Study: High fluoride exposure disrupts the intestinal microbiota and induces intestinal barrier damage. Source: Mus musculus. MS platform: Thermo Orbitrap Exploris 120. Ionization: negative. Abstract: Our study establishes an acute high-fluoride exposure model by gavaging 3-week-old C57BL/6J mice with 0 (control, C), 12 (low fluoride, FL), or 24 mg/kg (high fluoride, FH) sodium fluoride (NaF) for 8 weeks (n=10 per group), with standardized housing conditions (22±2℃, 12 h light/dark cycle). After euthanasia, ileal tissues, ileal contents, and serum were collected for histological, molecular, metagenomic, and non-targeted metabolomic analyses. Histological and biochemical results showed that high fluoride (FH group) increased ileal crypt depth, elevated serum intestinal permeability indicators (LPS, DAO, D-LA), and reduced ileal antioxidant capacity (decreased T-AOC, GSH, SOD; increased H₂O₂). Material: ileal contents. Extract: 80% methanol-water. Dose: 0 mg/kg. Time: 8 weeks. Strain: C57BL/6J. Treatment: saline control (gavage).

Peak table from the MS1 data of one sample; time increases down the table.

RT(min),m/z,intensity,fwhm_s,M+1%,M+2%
3.82,259.1180,5.7e5,2,-,-
3.82,322.0956,4.9e5,2,-,-
3.82,201.8016,4.6e5,2,-,-
3.83,228.1236,1.2e6,2,-,-
3.83,327.0865,5.7e5,1,-,-
3.83,248.0954,4.3e5,3,-,-
3.83,841.2355,3.9e5,2,-,-
3.83,236.0922,3.3e6,2,18,-
3.83,525.1634,1.9e6,3,-,-
3.83,349.2010,7.3e5,1,-,-
3.83,395.2065,5.6e5,2,-,-
3.83,563.2885,5.2e5,2,-,-
3.83,172.0976,4.5e5,1,-,-
3.84,258.1340,2.5e6,2,-,-
3.84,485.1654,6.6e5,2,-,-
3.84,580.2543,5.6e5,3,-,-
3.84,317.1137,4.9e5,1,-,-
3.84,588.2118,1.5e6,3,-,-
3.84,128.0681,6.4e5,3,-,-
3.84,527.1554,5.2e5,1,-,-
3.85,546.2727,2.0e6,13,-,-
3.85,117.0190,6.6e5,15,-,-
3.85,376.1423,3.5e6,6,-,-
3.85,417.1174,2.5e6,2,33,-
3.85,305.1153,7.3e5,3,-,-
3.85,132.8211,6.6e5,2,-,-
3.85,245.0925,5.8e5,2,-,-
3.85,693.1164,4.6e5,3,-,-
3.86,132.5708,2.4e6,3,-,-
3.86,507.2582,2.1e6,2,33,-
3.86,207.9936,9.8e5,6,-,-
3.86,254.1390,9.2e5,2,-,-
3.86,615.2784,5.7e5,5,-,-
3.86,678.2076,4.9e5,4,-,-
3.86,381.1003,1.2e6,3,-,-
3.86,688.2993,7.0e5,3,-,-
3.86,302.1601,6.1e5,1,-,-
3.86,555.1533,6.0e5,4,-,-
3.86,171.0655,5.8e5,2,-,-
3.86,132.5675,5.1e5,4,-,-
3.87,513.2317,1.4e6,2,-,-
3.87,598.2653,1.2e6,4,-,-
3.87,381.0279,9.2e5,3,-,-
3.87,556.1319,6.2e5,4,-,-
3.87,379.2119,1.2e6,3,-,-
3.87,590.2088,1.1e6,4,-,-
3.87,457.1706,1.1e6,2,-,-
3.87,297.1338,7.9e5,3,-,-
3.87,231.1231,7.5e5,3,-,-
3.87,597.2912,5.6e5,3,-,-
3.88,530.5968,1.1e6,4,-,-
3.88,265.0711,7.6e5,3,-,-
3.88,239.0919,7.2e5,2,-,-
3.88,288.6187,9.0e5,5,-,-
3.88,287.6111,7.9e5,8,-,-
3.88,525.2705,5.5e5,2,-,-
3.89,268.1183,1.7e6,2,-,-
3.89,484.2730,1.7e6,3,36,-
3.89,333.6394,1.4e6,5,-,-
3.89,602.2276,1.2e6,2,-,-
3.89,337.0380,1.0e6,4,-,-
3.89,524.2318,6.1e5,2,-,-
3.89,349.2008,5.8e5,2,-,-
3.89,801.2057,4.8e5,2,-,-
3.89,315.1233,4.1e5,2,-,-
3.89,286.6030,1.7e6,5,-,-
3.89,297.6146,1.2e6,3,-,-
3.89,362.1631,9.6e5,2,-,-
3.89,348.1475,8.6e5,3,-,-
3.89,257.8186,4.6e5,2,-,-
3.89,497.2021,4.5e5,2,-,-
3.90,601.2278,6.6e5,1,-,-
3.90,392.1377,5.3e5,3,-,-
3.90,558.3103,4.7e5,2,-,-
3.90,563.3805,2.8e6,1,-,-
3.90,243.1232,2.0e6,1,-,-
3.90,301.1647,1.9e6,1,-,-
3.90,439.1602,1.2e6,1,-,-
3.90,377.1954,1.1e6,2,-,-
3.90,385.1859,8.1e5,1,-,-
3.90,383.1703,6.2e5,1,-,-
3.90,429.2127,4.8e5,2,-,-
3.90,555.1277,2.1e6,5,-,-
3.90,256.1548,8.3e5,2,-,-
3.91,89.0242,3.6e6,6,-,-
3.91,508.2361,2.3e6,2,-,-
3.91,297.0974,1.6e6,1,-,-
3.91,544.2944,1.4e6,3,-,-
3.91,592.2254,7.1e5,2,-,-
3.92,354.1371,1.3e6,4,-,-
3.93,890.4569,3.5e6,2,-,-
3.94,612.2521,2.2e6,2,-,-
3.94,516.2367,1.6e6,2,-,-
3.94,516.2270,1.6e6,2,-,-
3.96,128.6969,2.5e6,4,-,-
4.05,360.1473,2.1e6,4,-,-
4.07,128.3193,3.4e6,5,-,-
4.10,928.4710,1.8e6,2,-,-
4.11,563.3806,3.1e6,2,-,-
4.11,513.3355,1.7e6,4,-,-
4.12,415.1966,3.4e6,2,-,-
4.12,128.5718,1.8e6,5,-,-
4.12,128.3185,1.6e6,2,-,-
4.13,512.5769,2.0e6,2,-,-
4.14,161.0450,1.5e6,4,-,-
4.14,490.2254,1.9e6,3,-,-
4.14,302.1062,6.8e5,3,-,-
4.15,940.5685,1.6e6,2,-,-
4.15,528.3005,1.1e6,3,-,-
4.15,922.5711,1.1e6,3,-,-
4.15,288.1126,8.2e5,1,-,-
4.15,87.0085,1.6e6,7,-,-
4.15,236.0955,1.2e6,3,-,-
4.15,471.2406,1.1e6,3,-,-
4.15,437.1799,9.6e5,2,-,-
4.15,508.3265,9.4e5,2,-,-
4.16,590.2450,3.4e6,3,-,-
4.16,221.0848,1.2e6,3,-,-
4.16,179.0556,1.0e6,4,-,-
4.16,551.2849,2.9e6,2,-,-
4.16,116.9282,1.8e6,4,-,-
4.16,207.0505,1.5e6,5,-,-
4.16,225.0610,6.0e5,2,-,-
4.17,75.0086,1.5e6,6,-,-
4.17,546.2555,6.4e5,2,-,-
4.17,201.1127,3.4e6,2,-,-
4.17,588.7749,3.0e6,2,71,-
4.17,294.6006,2.3e6,6,-,-
4.17,362.1633,2.0e6,3,-,-
4.17,287.6111,2.0e6,7,-,-
4.17,134.8943,1.9e6,3,-,-
4.17,100.9333,1.4e6,4,-,-
4.17,591.2483,1.2e6,2,-,-
4.17,74.1546,7.0e5,1,-,-
4.18,572.3264,3.6e6,3,30,-
4.18,539.2856,2.6e6,2,-,-
4.18,467.2635,2.5e6,1,-,-
4.18,421.2588,1.8e6,1,-,-
4.18,544.2572,1.4e6,1,-,-
4.18,487.2356,2.8e6,2,-,-
4.19,526.2831,2.4e6,2,-,-
4.19,647.3400,1.9e6,2,-,-
4.19,542.3138,3.7e6,3,-,-
4.19,288.6187,2.6e6,1,-,-
4.19,598.2132,2.4e6,1,-,-
4.20,409.1883,1.8e6,2,-,-
4.20,124.5732,1.5e6,1,-,-
4.20,531.2983,2.6e6,2,-,-
4.21,128.8222,3.2e6,2,-,-
4.22,128.6971,1.9e6,5,-,-
4.23,519.2880,3.8e6,5,-,-
4.24,469.2804,2.9e6,3,-,-
4.24,423.2735,2.9e6,3,-,-
4.24,516.2284,2.4e6,2,-,-
4.26,514.4333,3.1e6,2,-,-
4.26,514.5618,2.6e6,4,-,-
4.26,516.2379,2.5e6,2,-,-
4.27,516.3404,1.6e6,4,-,-
4.27,128.8226,3.5e6,2,-,-
4.27,612.2533,1.6e6,2,-,-
4.28,485.2762,2.5e6,5,-,-
4.29,618.3020,1.8e6,3,-,-
4.29,367.1789,1.6e6,3,-,-
4.30,554.2617,2.3e6,1,-,-
4.30,298.6168,1.3e6,3,-,-
4.30,616.2084,3.4e6,3,-,-
4.30,570.3090,2.5e6,6,-,-
4.30,936.5494,2.2e6,3,-,-
4.31,596.2375,2.9e6,4,-,-
4.31,641.3520,2.2e6,3,-,-
4.31,316.1219,1.6e6,2,-,-
4.31,617.3000,2.7e6,3,-,-
4.31,415.1795,9.8e5,4,-,-
4.32,961.5809,3.4e6,2,49,-
4.32,513.9746,3.3e6,2,-,-
4.32,514.5776,2.9e6,2,-,-
4.32,296.1101,2.9e6,11,-,-
4.32,108.6205,1.0e6,2,-,-
4.33,612.2171,1.4e6,2,-,-
4.33,535.3366,9.3e5,2,-,-
4.33,980.5028,2.3e6,3,44,-
4.33,221.0849,2.2e6,23,-,-
4.33,975.5603,8.9e5,1,-,-
4.34,930.4861,3.4e6,2,70,-
4.34,582.2714,1.3e6,6,-,-
4.34,504.7177,1.2e6,2,90,-
4.34,426.1941,2.8e6,4,-,-
4.34,581.1316,1.4e6,1,-,-
4.34,650.2985,1.2e6,4,-,-
4.34,639.2984,8.6e5,7,-,-
4.35,401.2172,9.7e5,3,-,-
4.35,387.2017,8.2e5,3,-,-
4.35,663.3385,8.2e5,4,-,-
4.35,101.0241,8.1e5,4,-,-
4.35,597.2429,6.6e5,2,-,-
4.35,390.1943,6.2e5,3,-,-
4.35,550.2826,2.8e6,4,38,-
4.35,978.4866,8.4e5,2,-,-
4.35,956.4668,7.8e5,1,-,-
4.35,129.0553,7.3e5,2,-,-
4.36,427.1971,1.9e6,4,-,-
4.36,417.2119,1.6e6,2,-,-
4.36,561.2732,6.4e5,3,-,-
4.36,162.8386,6.3e5,4,-,-
4.36,441.1755,2.6e6,3,-,-
4.36,526.2837,1.3e6,6,-,-
4.36,179.0557,9.7e5,105,-,-
4.36,397.1861,7.4e5,2,-,-
4.36,592.2239,6.6e5,3,-,-
4.36,942.4872,6.3e5,2,-,-
4.36,622.3015,5.0e5,2,-,-
4.37,649.3577,3.5e6,5,59,-
4.37,944.5029,1.9e6,3,59,33
4.37,511.7275,1.5e6,2,-,-
4.37,461.1263,8.8e5,2,-,-
4.37,509.2578,7.3e5,1,73,-
4.37,623.3421,6.8e5,5,-,-
4.37,529.1383,6.7e5,3,-,-
4.37,876.4917,1.6e6,2,58,-
4.37,540.3000,1.6e6,2,-,-
4.37,199.9963,7.5e5,3,-,-
4.37,345.2277,6.8e5,3,-,-
4.37,568.2948,5.8e5,3,-,-
4.37,858.4797,4.7e5,1,-,-
4.37,938.5649,3.0e6,2,62,24
4.37,354.1912,1.1e6,2,-,-
4.37,533.3009,9.0e5,5,-,-
4.37,860.4972,8.6e5,2,-,-
4.37,928.5087,6.9e5,2,-,-
4.37,129.0190,5.8e5,7,-,-
4.37,569.2764,5.7e5,5,-,-
4.37,387.2398,4.1e5,4,-,-
4.38,443.1913,3.5e6,3,34,-
4.38,283.1545,1.3e6,3,-,-
4.38,477.7203,7.6e5,3,82,-
4.38,541.2466,4.7e5,6,-,-
4.38,124.5726,4.4e5,3,-,-
4.38,75.0086,1.7e6,78,-,-
4.38,498.3254,1.5e6,4,-,-
4.38,464.3005,1.2e6,4,-,-
4.38,536.2779,1.1e6,2,63,-
4.38,996.6097,8.5e5,2,-,-
4.38,578.2441,6.0e5,2,-,-
4.39,509.2769,2.4e6,3,-,-
4.39,498.3365,1.7e6,4,-,-
4.39,993.6067,1.4e6,3,51,61
4.39,631.2775,1.1e6,7,-,-
4.39,977.6129,7.4e5,2,-,-
4.39,521.3228,6.0e5,2,-,-
4.39,465.3212,4.0e5,2,-,-
4.39,599.3422,2.8e6,4,37,-
4.39,545.7753,1.4e6,2,-,-
4.39,620.7905,1.3e6,2,77,-
4.39,405.1876,7.1e5,2,-,-
4.39,514.5892,6.0e5,2,-,-
4.39,552.2600,5.4e5,2,-,-
4.40,573.7881,1.8e6,2,-,-
4.40,567.3166,1.2e6,4,42,-
4.40,479.3002,9.6e5,4,-,-
4.40,502.2900,8.0e5,4,-,-
4.40,414.1943,6.5e5,3,-,-
4.40,639.3363,6.4e5,4,-,-
4.40,451.1954,6.1e5,2,-,-
4.40,555.2615,4.2e5,3,-,-
4.40,556.2942,1.6e6,2,-,-
4.40,936.5494,1.6e6,2,52,-
4.40,507.7501,1.4e6,3,-,-
4.40,645.3265,1.2e6,2,-,-
4.40,921.5558,1.1e6,2,-,-
4.40,391.1784,1.0e6,8,-,-
4.40,498.3504,6.8e5,2,-,-
4.40,975.5977,4.9e5,3,-,-
4.40,997.5851,4.9e5,3,-,-
4.41,546.2772,7.8e5,2,-,-
4.41,411.2384,7.0e5,3,-,-
4.41,871.2800,6.5e5,4,83,-
4.41,465.2485,4.3e5,3,-,-
4.41,481.3155,1.0e6,4,-,-
4.41,535.2717,6.8e5,6,-,-
4.41,483.2583,6.7e5,2,-,-
4.41,493.3166,6.1e5,4,-,-
4.41,544.7313,5.1e5,1,-,-
4.42,590.2456,2.9e6,5,-,-
4.42,920.5537,1.5e6,4,-,-
4.42,508.2736,1.2e6,8,-,-
4.42,986.5308,1.1e6,4,-,-
4.42,508.2508,8.3e5,2,-,-
4.42,991.5907,6.6e5,4,-,-
4.42,479.1907,5.5e5,1,-,-
4.42,918.5386,5.0e5,5,-,-
4.42,508.7575,3.1e6,3,47,-
4.42,289.1205,2.0e6,15,-,-
4.42,909.5019,1.4e6,2,52,-
4.42,582.2932,1.3e6,3,65,-
4.42,571.2895,5.6e5,8,-,-
4.42,295.1022,5.3e5,7,-,-
4.42,121.8090,4.7e5,4,-,-
4.43,552.2997,3.6e6,5,-,-
4.43,911.5175,3.0e6,3,59,18
4.43,906.5739,2.5e6,3,64,24
4.43,225.1491,1.8e6,3,-,-
4.43,443.2566,1.5e6,3,-,-
4.43,548.2442,1.5e6,3,29,32
4.43,514.2431,1.5e6,4,-,-
4.43,391.2481,1.0e6,2,-,-
4.43,831.5609,8.7e5,2,-,-
4.43,285.1702,7.4e5,2,-,-
4.43,445.2067,6.8e5,2,-,-
4.43,940.5708,4.0e5,3,-,-
4.43,227.1284,1.5e6,2,-,-
4.43,904.5586,1.3e6,2,62,-
4.43,497.2016,1.0e6,4,-,-
4.43,591.2485,9.8e5,5,-,-
4.43,815.5669,9.4e5,2,49,-
4.43,976.4818,8.6e5,3,-,-
4.43,558.3337,8.0e5,8,-,-
4.43,675.3377,7.2e5,2,-,-
4.43,629.2623,5.4e5,6,-,-
4.43,507.2729,4.9e5,2,-,-
4.43,519.2933,4.0e5,4,-,-
4.43,369.0638,3.9e5,1,-,-
4.44,331.2481,3.0e6,3,30,-
4.44,587.1618,1.6e6,6,-,-
4.44,286.6034,1.3e6,12,-,-
4.44,992.5058,6.8e5,4,-,-
4.44,525.2157,6.7e5,3,-,-
4.44,964.5453,6.1e5,2,90,-
4.44,449.1812,5.3e5,3,-,-
4.44,315.6245,4.5e5,4,-,-
4.44,583.3135,1.7e6,3,40,-
4.44,341.0726,1.7e6,5,-,-
4.44,317.1599,1.5e6,2,-,-
4.44,244.1548,1.3e6,2,-,-
4.44,548.2968,1.1e6,6,-,-
4.44,671.2732,6.1e5,4,-,-
4.44,119.0347,5.1e5,16,-,-
4.44,819.4911,5.0e5,2,-,-
4.44,533.2417,4.7e5,4,-,-
4.44,975.4805,8.9e5,4,-,-
4.44,463.2883,8.2e5,5,-,-
4.44,255.1596,6.0e5,2,-,-
4.44,456.2498,5.7e5,5,-,-
4.44,730.4188,5.7e5,2,-,-
4.44,898.5293,4.8e5,3,-,-
4.44,893.5069,4.2e5,3,-,-
4.44,626.3349,4.2e5,3,-,-
4.45,251.0953,3.2e6,5,-,-
4.45,490.2354,2.8e6,5,25,-
4.45,673.2902,1.7e6,4,-,-
4.45,207.0506,1.4e6,80,-,-
4.45,426.2852,6.9e5,2,-,-
4.45,984.5171,5.1e5,4,54,-
4.45,416.2108,1.1e6,3,-,-
4.45,283.1909,5.3e5,3,-,-
4.46,487.3076,8.4e5,4,-,-
4.46,455.2465,2.1e6,5,-,-
4.46,87.0086,1.6e6,37,-,-
4.46,581.2827,1.3e6,3,70,-
4.46,551.2849,1.2e6,3,-,-
4.46,674.2927,8.3e5,5,-,-
4.46,496.3208,8.0e5,8,-,-
4.46,588.1637,7.6e5,6,-,-
4.46,368.1526,6.4e5,4,-,-
4.46,507.3319,5.5e5,3,-,-
4.46,387.2395,5.1e5,13,-,-
4.46,503.2245,4.1e5,1,-,-
4.47,546.2553,3.1e6,4,-,-
4.47,757.2716,1.1e6,3,40,-
4.47,509.2181,6.8e5,6,-,-
4.47,619.3111,4.3e5,2,-,-
4.47,668.2523,4.3e5,3,-,-
4.47,508.3271,3.7e6,2,31,-
4.47,549.3067,2.1e6,3,35,-
4.47,493.2070,8.6e5,3,36,-
4.47,527.1948,5.4e5,2,-,-
4.47,582.2702,4.3e5,4,-,-
4.47,635.3406,4.3e5,4,-,-
4.47,626.2623,3.8e5,6,-,-
4.48,462.2852,2.9e6,5,-,-
4.48,330.1373,2.4e6,3,16,-
4.48,328.1215,5.7e5,2,-,-
4.48,430.0626,4.8e5,3,-,-
4.48,313.1188,4.7e5,3,-,-
4.48,403.2478,9.8e5,2,35,-
4.48,509.2771,9.5e5,2,-,-
4.48,289.6169,5.2e5,3,-,-
4.48,817.4753,4.6e5,2,67,-
4.48,521.3112,3.8e5,8,-,-
4.49,451.2693,2.4e6,4,-,-
4.49,449.2537,1.6e6,2,20,-
4.49,353.2323,1.1e6,2,28,-
4.49,365.2321,7.7e5,2,26,-
4.49,437.1441,7.6e5,3,-,-
4.49,624.2481,6.8e5,6,-,-
4.49,252.0728,6.3e5,5,-,-
4.49,288.1129,4.9e5,4,-,-
4.49,375.2741,4.3e5,4,-,-
4.49,633.3270,1.6e6,3,46,-
4.50,703.2386,2.5e6,4,38,16
4.50,478.2622,5.2e5,6,37,-
